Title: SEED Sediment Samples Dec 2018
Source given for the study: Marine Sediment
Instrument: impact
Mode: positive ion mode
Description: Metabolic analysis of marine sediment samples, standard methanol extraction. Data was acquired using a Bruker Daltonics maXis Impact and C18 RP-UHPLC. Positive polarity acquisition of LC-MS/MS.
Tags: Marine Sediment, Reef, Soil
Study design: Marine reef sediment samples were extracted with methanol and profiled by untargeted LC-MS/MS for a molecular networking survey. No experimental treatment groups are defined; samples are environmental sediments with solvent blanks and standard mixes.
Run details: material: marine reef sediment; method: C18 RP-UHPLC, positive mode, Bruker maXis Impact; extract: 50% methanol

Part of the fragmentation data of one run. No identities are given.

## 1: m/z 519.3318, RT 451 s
peaks = {120.9880: 2.7, 194.9366: 2.7, 517.3726: 3.4, 519.3320: 100.0}

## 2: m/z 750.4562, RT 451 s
peaks = {140.0664: 1.3, 158.9661: 1.4, 216.9228: 2.0, 226.9522: 1.6, 278.9114: 1.4, 307.2615: 4.3, 308.2649: 1.3, 684.4078: 4.6, 684.9087: 1.4, 750.4548: 100.0}

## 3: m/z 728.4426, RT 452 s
peaks = {128.9556: 1.8, 133.0858: 2.1, 158.9672: 2.2, 200.9532: 1.9, 226.9539: 1.7, 262.9257: 1.4, 307.2625: 5.1, 662.3992: 1.7, 663.4330: 1.3, 728.4418: 100.0}

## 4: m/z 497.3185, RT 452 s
peaks = {90.9774: 3.7, 128.9532: 1.9, 158.9646: 5.5, 226.9479: 2.2, 497.3188: 100.0}

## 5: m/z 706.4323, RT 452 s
peaks = {158.9632: 1.5, 226.9489: 2.7, 294.9358: 1.7, 307.2645: 3.1, 308.2690: 3.0, 644.0068: 1.5, 670.4027: 1.2, 703.9270: 1.2, 706.4293: 100.0}

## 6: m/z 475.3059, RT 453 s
peaks = {158.9637: 1.9, 200.9527: 2.5, 475.3068: 100.0}

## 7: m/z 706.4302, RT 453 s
peaks = {158.9636: 3.7, 200.9511: 2.5, 226.9517: 4.3, 307.2637: 2.1, 507.2669: 2.5, 644.0082: 3.4, 670.4116: 1.9, 706.4272: 100.0}

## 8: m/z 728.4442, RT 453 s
peaks = {89.0600: 4.8, 200.9532: 3.4, 226.9519: 2.9, 255.2316: 14.7, 507.2722: 4.8, 508.2806: 3.5, 662.4153: 4.3, 662.8945: 4.9, 728.4406: 100.0}

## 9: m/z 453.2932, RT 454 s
peaks = {451.2457: 1.6, 453.2934: 100.0}

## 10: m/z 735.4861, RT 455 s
peaks = {80.9522: 5.1, 200.9533: 5.5, 216.9217: 5.7, 226.9547: 7.1, 305.2501: 5.0, 695.0810: 5.7, 706.4295: 7.3, 706.9411: 5.6, 733.4405: 6.0, 735.4862: 100.0}

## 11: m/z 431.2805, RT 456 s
peaks = {90.9770: 10.2, 158.9636: 5.9, 311.2912: 5.6, 429.3304: 3.4, 431.2809: 100.0}

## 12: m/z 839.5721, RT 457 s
peaks = {103.0775: 0.6, 226.9502: 2.7, 362.9293: 1.1, 839.5713: 100.0}

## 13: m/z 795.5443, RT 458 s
peaks = {795.5436: 100.0}

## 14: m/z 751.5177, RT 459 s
peaks = {751.5179: 100.0}

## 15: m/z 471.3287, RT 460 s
peaks = {80.9463: 5.3, 200.9514: 17.1, 471.3289: 100.0}

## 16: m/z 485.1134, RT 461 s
peaks = {142.9400: 4.4, 216.9184: 4.9, 265.0826: 5.5, 485.1118: 100.0}

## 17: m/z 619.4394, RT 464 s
peaks = {331.9527: 1.5, 393.9706: 2.8, 413.9782: 1.7, 415.9717: 1.5, 455.9881: 1.8, 475.9941: 2.8, 477.9884: 4.7, 540.0065: 11.4, 558.0162: 4.0, 619.4395: 100.0}

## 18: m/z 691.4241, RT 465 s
peaks = {90.9786: 2.3, 158.9620: 2.3, 216.9227: 4.3, 218.9209: 2.3, 226.9549: 13.1, 280.9025: 2.0, 307.2651: 2.0, 691.4232: 100.0}

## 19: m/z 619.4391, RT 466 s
peaks = {331.9523: 5.4, 393.9710: 13.8, 413.9751: 7.2, 415.9728: 9.3, 455.9871: 9.2, 475.9920: 12.8, 477.9890: 21.9, 540.0059: 56.9, 558.0156: 17.5, 619.4393: 100.0}

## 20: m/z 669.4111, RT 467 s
peaks = {90.9782: 3.4, 200.9514: 7.2, 216.9232: 4.7, 226.9510: 3.5, 262.9209: 3.6, 603.3771: 2.5, 622.0230: 3.1, 667.4082: 3.0, 669.4103: 100.0}

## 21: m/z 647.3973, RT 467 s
peaks = {128.9521: 1.2, 133.0874: 1.2, 190.9267: 1.0, 307.2601: 1.9, 308.2680: 1.0, 326.9022: 1.0, 373.2351: 1.2, 519.2636: 1.2, 644.0068: 1.4, 647.3975: 100.0}

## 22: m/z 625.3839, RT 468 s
peaks = {477.9903: 4.4, 540.0060: 11.9, 558.0179: 3.5, 622.0283: 100.0, 623.0306: 26.0, 625.3842: 14.3}

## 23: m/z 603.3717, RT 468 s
peaks = {133.0861: 0.6, 200.9509: 1.4, 307.2623: 1.7, 603.3707: 100.0}

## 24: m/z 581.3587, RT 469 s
peaks = {307.2645: 1.1, 581.3583: 100.0}

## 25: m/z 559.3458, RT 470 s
peaks = {89.0607: 0.8, 95.0854: 1.0, 133.0868: 0.5, 158.9667: 0.6, 216.9226: 0.6, 307.2625: 1.3, 308.2645: 0.5, 419.2234: 0.5, 559.3444: 100.0}

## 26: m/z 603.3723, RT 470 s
peaks = {80.9519: 4.0, 133.0870: 3.3, 200.9514: 4.1, 262.9206: 5.5, 307.2632: 3.0, 537.3311: 12.3, 537.8409: 7.5, 603.3721: 100.0}

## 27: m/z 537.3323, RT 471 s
peaks = {128.9531: 0.5, 307.2650: 1.4, 308.2677: 0.6, 537.3320: 100.0}

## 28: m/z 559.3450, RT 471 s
peaks = {128.9536: 1.2, 158.9636: 1.9, 216.9215: 1.1, 226.9504: 0.8, 307.2633: 1.9, 493.3017: 1.2, 559.3450: 100.0}

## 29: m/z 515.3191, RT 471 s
peaks = {307.2618: 1.4, 515.3187: 100.0}

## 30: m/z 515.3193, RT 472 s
peaks = {95.0872: 0.9, 226.9548: 0.6, 307.2628: 1.3, 308.2675: 0.7, 513.3190: 0.6, 515.3188: 100.0}
